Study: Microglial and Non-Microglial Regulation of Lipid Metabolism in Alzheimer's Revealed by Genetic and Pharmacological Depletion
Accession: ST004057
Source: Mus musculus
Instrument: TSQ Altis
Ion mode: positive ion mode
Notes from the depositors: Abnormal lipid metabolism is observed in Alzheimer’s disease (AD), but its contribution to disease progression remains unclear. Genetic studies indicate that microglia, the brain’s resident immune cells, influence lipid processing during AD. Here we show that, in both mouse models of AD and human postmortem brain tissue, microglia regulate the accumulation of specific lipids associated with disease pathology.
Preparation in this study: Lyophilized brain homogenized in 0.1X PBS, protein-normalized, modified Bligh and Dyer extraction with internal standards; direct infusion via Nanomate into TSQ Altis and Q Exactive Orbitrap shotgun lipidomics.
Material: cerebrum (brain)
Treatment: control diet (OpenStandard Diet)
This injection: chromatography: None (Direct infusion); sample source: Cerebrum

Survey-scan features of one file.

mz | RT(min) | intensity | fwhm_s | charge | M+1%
597.4 | 0.08 | 9.2e5 | 5 | - | -
506.3 | 0.08 | 9.1e5 | 11 | - | -
511.3 | 0.08 | 9.1e5 | 19 | - | -
605.5 | 0.08 | 9.1e5 | 25 | - | -
543.3 | 0.08 | 9.0e5 | 8 | - | -
571.4 | 0.08 | 8.9e5 | 15 | - | -
655.4 | 0.08 | 8.8e5 | 8 | - | -
701.6 | 0.08 | 8.8e5 | 34 | - | -
591.4 | 0.08 | 8.7e5 | 23 | - | -
515.3 | 0.08 | 8.7e5 | 13 | - | -
570.5 | 0.08 | 8.7e5 | 14 | - | -
550.4 | 0.08 | 8.6e5 | 19 | - | -
587.5 | 0.08 | 8.5e5 | 21 | - | -
651.5 | 0.08 | 8.3e5 | 17 | - | -
513.3 | 0.08 | 8.3e5 | 14 | - | -
715.5 | 0.08 | 8.3e5 | 8 | - | -
508.3 | 0.08 | 8.1e5 | 25 | - | -
527.3 | 0.08 | 8.1e5 | 25 | - | -
671.5 | 0.08 | 8.0e5 | 299 | 1 | 61
635.4 | 0.08 | 7.9e5 | 14 | - | -
716.6 | 0.08 | 7.9e5 | 58 | - | -
548.4 | 0.08 | 7.9e5 | 17 | - | -
524.3 | 0.08 | 7.8e5 | 7 | - | -
609.4 | 0.08 | 7.6e5 | 17 | - | -
686.5 | 0.08 | 7.6e5 | 18 | - | -
702.5 | 0.08 | 7.6e5 | 14 | - | -
592.4 | 0.08 | 7.5e5 | 9 | - | -
535.3 | 0.08 | 7.4e5 | 18 | - | -
596.3 | 0.08 | 7.4e5 | 15 | - | -
614.5 | 0.08 | 7.2e5 | 16 | - | -
636.4 | 0.08 | 7.0e5 | 5 | - | -
568.4 | 0.08 | 7.0e5 | 13 | - | -
555.4 | 0.08 | 7.0e5 | 5 | - | -
600.4 | 0.08 | 7.0e5 | 15 | - | -
520.4 | 0.08 | 7.0e5 | 7 | - | -
703.5 | 0.08 | 7.0e5 | 43 | - | -
564.4 | 0.08 | 6.9e5 | 8 | - | -
541.6 | 0.08 | 6.8e5 | 5 | - | -
616.5 | 0.08 | 6.6e5 | 299 | - | -
699.5 | 0.08 | 6.5e5 | 16 | - | -
610.4 | 0.08 | 6.5e5 | 6 | - | -
528.3 | 0.08 | 6.5e5 | 56 | - | -
560.4 | 0.08 | 6.4e5 | 42 | - | -
628.5 | 0.08 | 6.4e5 | 22 | - | -
622.4 | 0.08 | 6.4e5 | 7 | - | -
532.4 | 0.08 | 6.3e5 | 27 | - | -
667.4 | 0.08 | 6.1e5 | 8 | - | -
504.3 | 0.08 | 6.1e5 | 22 | - | -
656.4 | 0.08 | 6.1e5 | 6 | - | -
691.5 | 0.08 | 6.1e5 | 39 | - | -
619.5 | 0.08 | 6.0e5 | 35 | - | -
707.5 | 0.08 | 5.9e5 | 14 | - | -
718.5 | 0.08 | 5.9e5 | 12 | - | -
606.4 | 0.08 | 5.8e5 | 10 | - | -
566.6 | 0.08 | 5.6e5 | 19 | - | -
536.3 | 0.08 | 5.6e5 | 15 | - | -
500.4 | 0.08 | 5.4e5 | 12 | - | -
709.5 | 0.08 | 5.4e5 | 6 | - | -
708.5 | 0.08 | 5.4e5 | 304 | - | -
853.9 | 0.08 | 5.3e5 | 8 | - | -
607.4 | 0.08 | 5.3e5 | 17 | - | -
588.4 | 0.08 | 5.3e5 | 25 | - | -
540.3 | 0.08 | 5.2e5 | 8 | - | -
650.5 | 0.08 | 5.1e5 | 14 | - | -
637.3 | 0.08 | 5.0e5 | 23 | - | -
654.5 | 0.08 | 4.8e5 | 16 | - | -
608.4 | 0.08 | 4.8e5 | 10 | - | -
668.4 | 0.08 | 4.8e5 | 26 | - | -
638.4 | 0.08 | 4.4e5 | 10 | - | -
874.7 | 0.08 | 3.9e5 | 19 | - | -
942.8 | 0.08 | 2.8e5 | 23 | - | -
919.5 | 0.08 | 2.6e5 | 6 | - | -
988.0 | 0.08 | 2.3e5 | 15 | - | -
965.7 | 0.08 | 2.3e5 | 41 | - | -
862.2 | 0.08 | 2.2e5 | 4 | - | -
735.6 | 0.10 | 2.6e6 | 10 | - | -
603.5 | 0.10 | 1.3e6 | 299 | 1 | 52
647.5 | 0.10 | 1.0e6 | 32 | - | -
505.3 | 0.10 | 9.0e5 | 58 | - | -
623.4 | 0.10 | 5.7e5 | 14 | - | -
665.4 | 0.10 | 5.1e5 | 24 | 1 | 66
826.7 | 0.10 | 5.0e5 | 301 | - | -
923.7 | 0.10 | 4.9e5 | 16 | 1 | 80
624.3 | 0.10 | 4.4e5 | 16 | - | -
945.7 | 0.10 | 3.7e5 | 44 | - | -
920.8 | 0.10 | 2.8e5 | 301 | - | -
880.1 | 0.10 | 2.4e5 | 9 | - | -
573.4 | 0.12 | 1.7e6 | 32 | 1 | 48
529.3 | 0.12 | 1.5e6 | 40 | 1 | 52
537.3 | 0.12 | 1.3e6 | 34 | 1 | 33
648.4 | 0.12 | 9.0e5 | 9 | - | -
559.1 | 0.12 | 8.8e5 | 12 | - | -
685.8 | 0.12 | 6.2e5 | 10 | - | -
565.3 | 0.12 | 6.0e5 | 51 | - | -
684.4 | 0.12 | 5.2e5 | 16 | - | -
711.5 | 0.12 | 4.6e5 | 301 | - | -
624.5 | 0.12 | 4.6e5 | 39 | - | -
906.7 | 0.12 | 3.1e5 | 34 | - | -
725.9 | 0.12 | 2.4e5 | 7 | - | -
977.5 | 0.12 | 2.2e5 | 25 | - | -
